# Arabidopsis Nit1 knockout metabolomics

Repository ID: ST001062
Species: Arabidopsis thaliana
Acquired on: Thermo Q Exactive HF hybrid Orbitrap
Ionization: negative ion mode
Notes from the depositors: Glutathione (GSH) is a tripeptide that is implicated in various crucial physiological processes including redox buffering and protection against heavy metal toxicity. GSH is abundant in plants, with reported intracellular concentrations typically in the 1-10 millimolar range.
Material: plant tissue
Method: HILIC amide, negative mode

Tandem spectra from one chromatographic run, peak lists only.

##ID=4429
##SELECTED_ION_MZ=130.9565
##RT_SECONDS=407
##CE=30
m/z|height
55.1445|999
51.4754|909
91.7613|861
107.2347|825
76.8755|773
50.1604|760

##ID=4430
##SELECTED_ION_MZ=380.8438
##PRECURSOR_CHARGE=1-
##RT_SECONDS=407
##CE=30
m/z|height
128.9585|999
128.9810|14
212.9217|10

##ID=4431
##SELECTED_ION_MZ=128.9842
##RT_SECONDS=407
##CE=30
m/z|height
75.6661|999
111.6780|897

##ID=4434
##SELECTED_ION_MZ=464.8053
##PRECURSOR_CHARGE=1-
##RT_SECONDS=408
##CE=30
m/z|height
128.9585|999
212.9209|37
296.8817|15

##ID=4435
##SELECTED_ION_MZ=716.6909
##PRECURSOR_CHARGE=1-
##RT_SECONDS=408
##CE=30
m/z|height
128.9585|999
296.8820|184
212.9206|67
380.8448|16

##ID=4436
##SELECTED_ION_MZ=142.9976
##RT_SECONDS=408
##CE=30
m/z|height
142.9979|999
57.7942|205

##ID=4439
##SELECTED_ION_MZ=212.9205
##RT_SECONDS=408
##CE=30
m/z|height
128.9585|999
64.9691|17
147.0991|10

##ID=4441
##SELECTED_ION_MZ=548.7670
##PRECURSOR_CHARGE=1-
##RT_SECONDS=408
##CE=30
m/z|height
128.9585|999
296.8826|95
212.9204|67

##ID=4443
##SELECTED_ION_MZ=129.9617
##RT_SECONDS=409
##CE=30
m/z|height
79.0039|999
65.6853|997
97.1872|993
79.2318|963
72.1077|921
85.8002|860
96.0208|849

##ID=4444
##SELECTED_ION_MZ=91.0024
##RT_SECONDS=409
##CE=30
m/z|height
50.2214|999

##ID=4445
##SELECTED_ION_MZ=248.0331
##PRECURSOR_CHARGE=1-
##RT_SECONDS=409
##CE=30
m/z|height
164.0708|999
147.0444|227
212.1932|44
58.9701|40

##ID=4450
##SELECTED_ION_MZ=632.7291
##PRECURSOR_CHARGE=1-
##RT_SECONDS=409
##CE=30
m/z|height
128.9585|999
296.8826|141
212.9209|53

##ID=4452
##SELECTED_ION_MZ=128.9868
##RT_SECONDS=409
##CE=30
m/z|height
67.0497|999
100.3064|905

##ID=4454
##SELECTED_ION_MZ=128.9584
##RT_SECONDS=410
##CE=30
m/z|height
107.2609|999
121.8169|963
67.7503|962
104.4790|948
64.1624|939

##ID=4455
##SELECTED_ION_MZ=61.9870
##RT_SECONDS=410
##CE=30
m/z|height
61.9871|999

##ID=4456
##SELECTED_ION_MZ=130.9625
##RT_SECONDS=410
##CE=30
m/z|height
115.6989|999
78.1239|895
51.0143|880
67.0285|799
59.3125|719

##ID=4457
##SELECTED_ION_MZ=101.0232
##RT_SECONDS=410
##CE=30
m/z|height
101.0237|999
98.1962|810
53.1758|783
95.5585|778
58.2795|766
93.5195|739
59.0129|732
64.7535|717
92.9053|705
63.2764|683
59.2022|620

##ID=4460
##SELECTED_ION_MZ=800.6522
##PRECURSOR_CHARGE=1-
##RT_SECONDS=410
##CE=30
m/z|height
128.9585|999
296.8823|204
380.8434|95
212.9210|71
218.2714|15

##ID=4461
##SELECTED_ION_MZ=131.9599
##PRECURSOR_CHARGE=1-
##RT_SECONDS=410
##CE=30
m/z|height
93.8758|999
65.3576|975
69.2394|821
53.1988|775

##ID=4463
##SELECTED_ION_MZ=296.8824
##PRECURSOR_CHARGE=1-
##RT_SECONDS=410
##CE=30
m/z|height
128.9585|999
218.3305|10

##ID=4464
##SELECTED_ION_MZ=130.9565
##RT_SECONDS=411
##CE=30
m/z|height
96.8661|999
61.5182|997
64.2598|857
55.9683|856
53.2799|788

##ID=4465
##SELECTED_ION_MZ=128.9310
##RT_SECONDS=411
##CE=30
m/z|height
92.8246|999
61.5091|977
50.9307|976
56.0740|917

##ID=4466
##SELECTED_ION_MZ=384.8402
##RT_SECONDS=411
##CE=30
m/z|height
128.9585|999
130.9561|921
226.3834|60
179.3168|51
214.8534|49
170.2757|47
61.3811|46
57.6041|46
58.5565|45
62.3939|44
87.2695|42

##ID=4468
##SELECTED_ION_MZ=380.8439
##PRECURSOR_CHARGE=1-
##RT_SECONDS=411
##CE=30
m/z|height
128.9585|999
213.2484|22
212.9207|13

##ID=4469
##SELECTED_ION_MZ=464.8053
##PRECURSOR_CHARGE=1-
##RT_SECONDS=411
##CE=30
m/z|height
128.9585|999
212.9207|38
296.8822|13
128.9351|12

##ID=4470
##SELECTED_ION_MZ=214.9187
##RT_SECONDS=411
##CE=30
m/z|height
128.9584|999
130.9563|941
62.9597|30
142.8119|29
58.0135|29

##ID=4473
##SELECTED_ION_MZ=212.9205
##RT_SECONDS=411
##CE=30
m/z|height
128.9585|999

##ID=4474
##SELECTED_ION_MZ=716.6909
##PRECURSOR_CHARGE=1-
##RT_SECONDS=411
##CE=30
m/z|height
128.9585|999
296.8824|239
212.9207|89
380.8435|37

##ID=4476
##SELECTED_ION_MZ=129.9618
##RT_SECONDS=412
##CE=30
m/z|height
130.0867|999

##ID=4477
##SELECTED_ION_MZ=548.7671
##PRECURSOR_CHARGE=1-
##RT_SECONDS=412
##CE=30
m/z|height
128.9585|999
296.8825|71
212.9207|64
128.9351|12

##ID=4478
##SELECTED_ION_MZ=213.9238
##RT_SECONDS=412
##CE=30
m/z|height
130.0863|999
129.9619|483
128.9582|350
118.8922|67

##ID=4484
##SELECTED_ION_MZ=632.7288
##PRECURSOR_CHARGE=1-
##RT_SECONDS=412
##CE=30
m/z|height
128.9585|999
296.8824|123
212.9202|61
380.8430|14

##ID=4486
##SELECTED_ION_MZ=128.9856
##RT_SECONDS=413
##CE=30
m/z|height
65.9723|999
92.8880|684

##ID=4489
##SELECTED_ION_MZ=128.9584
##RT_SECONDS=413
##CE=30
m/z|height
50.8184|999
79.8056|964
81.2066|857
66.8267|846
64.8481|836
99.0509|821
51.6855|729

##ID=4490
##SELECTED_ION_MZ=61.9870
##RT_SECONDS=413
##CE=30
m/z|height
61.9870|999

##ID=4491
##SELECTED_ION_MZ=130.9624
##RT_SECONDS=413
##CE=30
m/z|height
118.6422|999
66.8897|944
60.6141|834
111.4492|833
53.5565|819
124.6781|819

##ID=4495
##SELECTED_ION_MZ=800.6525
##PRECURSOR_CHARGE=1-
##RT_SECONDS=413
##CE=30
m/z|height
128.9585|999
296.8825|257
212.9206|87
380.8439|87
128.9356|12

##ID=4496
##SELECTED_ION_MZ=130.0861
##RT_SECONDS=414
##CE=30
m/z|height
130.0863|999
50.2984|64
95.3621|63
50.6144|60
55.2813|56

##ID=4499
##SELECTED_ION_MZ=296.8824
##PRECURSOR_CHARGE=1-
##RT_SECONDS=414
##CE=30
m/z|height
128.9585|999

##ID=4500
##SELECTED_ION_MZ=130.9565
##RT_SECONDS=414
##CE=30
m/z|height
78.6879|999
126.3468|819
62.4055|819
107.0175|782

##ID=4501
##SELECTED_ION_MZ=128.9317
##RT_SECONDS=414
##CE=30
m/z|height
76.1080|999
58.7980|925
82.2637|919
119.3308|877
121.1292|857
76.7185|824
64.0784|775
91.1659|775

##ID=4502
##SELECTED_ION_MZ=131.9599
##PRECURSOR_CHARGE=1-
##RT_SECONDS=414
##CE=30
m/z|height
101.4555|999

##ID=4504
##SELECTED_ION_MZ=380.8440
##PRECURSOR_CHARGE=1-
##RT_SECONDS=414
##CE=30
m/z|height
128.9585|999
213.2473|26
128.9355|13
212.9205|13

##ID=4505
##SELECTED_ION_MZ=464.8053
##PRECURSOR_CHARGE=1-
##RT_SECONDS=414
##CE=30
m/z|height
128.9585|999
212.9207|33
296.8821|15
128.9358|11

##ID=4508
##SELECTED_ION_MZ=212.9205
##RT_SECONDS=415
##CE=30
m/z|height
128.9585|999
167.8237|11
51.0135|10

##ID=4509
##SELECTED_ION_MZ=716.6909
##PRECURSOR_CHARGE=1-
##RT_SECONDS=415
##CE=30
m/z|height
128.9585|999
296.8825|203
212.9207|74
380.8434|28

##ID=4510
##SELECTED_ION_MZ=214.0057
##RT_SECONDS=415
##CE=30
m/z|height
130.0862|999
129.9621|398
128.9582|176
148.1119|103
130.8877|86

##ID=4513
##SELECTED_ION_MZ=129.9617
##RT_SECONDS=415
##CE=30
m/z|height
89.8643|999
72.3939|982
127.3498|890
128.4528|885

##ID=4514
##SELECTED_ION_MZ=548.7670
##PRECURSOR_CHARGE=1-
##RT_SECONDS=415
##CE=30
m/z|height
128.9585|999
212.9213|68
296.8823|49

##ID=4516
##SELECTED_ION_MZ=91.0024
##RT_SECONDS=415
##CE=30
m/z|height
52.4254|999
61.2269|988
53.4778|913
72.7336|882

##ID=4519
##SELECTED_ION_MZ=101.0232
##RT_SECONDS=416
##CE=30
m/z|height
73.0283|999
55.4340|608

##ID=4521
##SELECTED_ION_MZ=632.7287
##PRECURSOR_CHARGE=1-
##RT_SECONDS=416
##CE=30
m/z|height
128.9585|999
296.8827|110
212.9202|60
219.1407|14

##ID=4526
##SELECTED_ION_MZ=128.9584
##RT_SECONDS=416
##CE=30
m/z|height
75.7709|999
97.7261|934
80.3013|899
57.9869|892
92.1974|888
97.3819|870
80.4027|822
99.0530|784

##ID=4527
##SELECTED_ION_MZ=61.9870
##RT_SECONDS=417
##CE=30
m/z|height
61.9870|999

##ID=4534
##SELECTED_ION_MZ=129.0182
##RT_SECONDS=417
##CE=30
m/z|height
126.7546|999
53.7264|875
123.9135|779
105.6661|750
69.4049|747
69.8209|729
63.2996|707
56.9257|700
74.7030|671

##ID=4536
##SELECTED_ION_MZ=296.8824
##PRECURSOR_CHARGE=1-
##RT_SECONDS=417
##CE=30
m/z|height
128.9585|999
214.0262|37
214.0007|19

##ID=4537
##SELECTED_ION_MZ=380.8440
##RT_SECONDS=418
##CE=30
m/z|height
128.9585|999
218.3463|22
194.1854|11

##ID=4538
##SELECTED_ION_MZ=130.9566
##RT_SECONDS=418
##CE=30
m/z|height
93.0251|999
88.8146|845
74.3478|833
88.2194|809
94.4845|781

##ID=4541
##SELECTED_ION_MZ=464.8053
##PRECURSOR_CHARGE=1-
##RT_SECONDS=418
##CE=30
m/z|height
128.9586|999
212.9208|45
247.9558|10
296.8839|10

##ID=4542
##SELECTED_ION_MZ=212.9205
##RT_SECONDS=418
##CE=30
m/z|height
128.9586|999
149.1160|100
64.9691|93
136.9600|64
100.9946|60

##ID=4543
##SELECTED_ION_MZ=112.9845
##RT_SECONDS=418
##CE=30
m/z|height
67.3020|999
80.8036|844
92.5006|835

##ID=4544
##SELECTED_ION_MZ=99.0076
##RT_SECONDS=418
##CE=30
m/z|height
71.0125|999
99.0074|236
64.8046|182
69.2029|171
53.3464|169

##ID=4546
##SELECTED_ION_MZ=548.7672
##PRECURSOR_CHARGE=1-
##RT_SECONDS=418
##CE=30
m/z|height
128.9585|999
296.8822|66
212.9209|63
212.7616|59

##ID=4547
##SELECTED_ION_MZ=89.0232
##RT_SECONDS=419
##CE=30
m/z|height
89.0235|999
64.2506|244
63.7568|213
80.6117|212
76.6006|209
66.3357|207
70.1300|185
70.0570|184
53.6159|183

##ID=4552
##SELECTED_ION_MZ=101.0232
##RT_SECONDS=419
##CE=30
m/z|height
73.0282|999
85.0332|664
79.0579|613

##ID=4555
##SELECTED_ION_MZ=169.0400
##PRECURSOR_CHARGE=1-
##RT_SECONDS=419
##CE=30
m/z|height
169.0401|999
109.0393|16
114.1632|15
148.2083|14
99.8440|14
62.8697|13
105.1451|13
159.4765|13
55.5533|12
157.4140|11

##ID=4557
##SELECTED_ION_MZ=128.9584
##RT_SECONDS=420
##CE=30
m/z|height
100.1003|999
81.5079|939
57.3438|929
121.1498|883

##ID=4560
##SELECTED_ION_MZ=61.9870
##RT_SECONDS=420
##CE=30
m/z|height
61.9870|999

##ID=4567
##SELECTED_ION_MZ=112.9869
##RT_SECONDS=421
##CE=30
m/z|height
85.0284|999
66.7288|621
93.5001|615
69.2419|594

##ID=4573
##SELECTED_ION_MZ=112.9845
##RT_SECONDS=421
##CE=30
m/z|height
85.0281|999
57.0334|289
77.1246|276
78.3602|275
78.3547|242

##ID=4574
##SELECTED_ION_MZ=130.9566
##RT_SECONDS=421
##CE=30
m/z|height
68.0430|999
63.9432|777
76.0983|725

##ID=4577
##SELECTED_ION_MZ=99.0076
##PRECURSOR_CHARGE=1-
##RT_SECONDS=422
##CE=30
m/z|height
71.0126|999
78.9645|135
99.0076|127

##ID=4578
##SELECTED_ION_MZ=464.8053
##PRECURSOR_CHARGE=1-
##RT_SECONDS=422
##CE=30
m/z|height
128.9585|999
219.0752|25
212.9197|20
65.9763|11

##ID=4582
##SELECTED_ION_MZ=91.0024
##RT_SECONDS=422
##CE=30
m/z|height
71.0146|999
61.0626|851
82.5519|817

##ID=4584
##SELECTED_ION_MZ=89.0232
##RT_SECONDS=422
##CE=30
m/z|height
89.0233|999
71.0127|425
59.0126|355

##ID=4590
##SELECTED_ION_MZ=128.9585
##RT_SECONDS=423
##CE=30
m/z|height
57.0330|999
111.6140|882
123.2507|852
88.6999|783
106.3187|735

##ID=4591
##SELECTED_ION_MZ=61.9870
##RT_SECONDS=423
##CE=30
m/z|height
61.9870|999

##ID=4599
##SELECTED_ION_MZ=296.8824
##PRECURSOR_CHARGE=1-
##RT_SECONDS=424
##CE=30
m/z|height
128.9585|999
217.4070|64
80.4943|15
72.1820|15
54.8312|14
72.1965|13

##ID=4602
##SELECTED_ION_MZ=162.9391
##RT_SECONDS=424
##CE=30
m/z|height
61.9871|999
86.5283|10

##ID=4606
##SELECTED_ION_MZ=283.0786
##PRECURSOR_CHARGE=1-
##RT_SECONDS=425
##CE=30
m/z|height
61.9871|999
112.9847|29
150.0414|28
151.0447|26
180.0303|21
89.9904|19
89.9835|18

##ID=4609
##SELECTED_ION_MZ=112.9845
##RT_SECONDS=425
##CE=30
m/z|height
57.0332|999
85.0282|940
68.9944|879
68.0507|865

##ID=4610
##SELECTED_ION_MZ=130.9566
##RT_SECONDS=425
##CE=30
m/z|height
56.6798|999
65.5034|967

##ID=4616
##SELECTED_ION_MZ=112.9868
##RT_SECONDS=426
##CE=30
m/z|height
68.9943|999
53.8527|619

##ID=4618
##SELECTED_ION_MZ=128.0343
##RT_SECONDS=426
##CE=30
m/z|height
128.0343|999
118.7041|15

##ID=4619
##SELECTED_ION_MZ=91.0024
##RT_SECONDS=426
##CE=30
m/z|height
74.2524|999
50.3351|958
62.9228|920

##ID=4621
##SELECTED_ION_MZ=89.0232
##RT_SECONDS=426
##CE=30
m/z|height
89.0232|999
59.0126|224
71.0125|171
78.8858|131
84.0674|107
56.9428|100

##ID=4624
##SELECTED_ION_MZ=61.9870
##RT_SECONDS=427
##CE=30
m/z|height
61.9870|999

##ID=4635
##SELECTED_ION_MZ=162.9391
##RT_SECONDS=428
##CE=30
m/z|height
61.9870|999

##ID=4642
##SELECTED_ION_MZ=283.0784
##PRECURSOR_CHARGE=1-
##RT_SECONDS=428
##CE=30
m/z|height
61.9870|999
214.5202|91
112.9846|19
195.7546|14
171.2284|13
72.4267|12
178.5269|11
164.7565|10

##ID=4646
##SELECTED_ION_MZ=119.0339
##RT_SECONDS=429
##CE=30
m/z|height
59.0126|999
71.0126|101
62.8891|64

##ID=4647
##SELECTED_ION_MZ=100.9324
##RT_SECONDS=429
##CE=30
m/z|height
100.9324|999
59.0126|98
64.9767|61
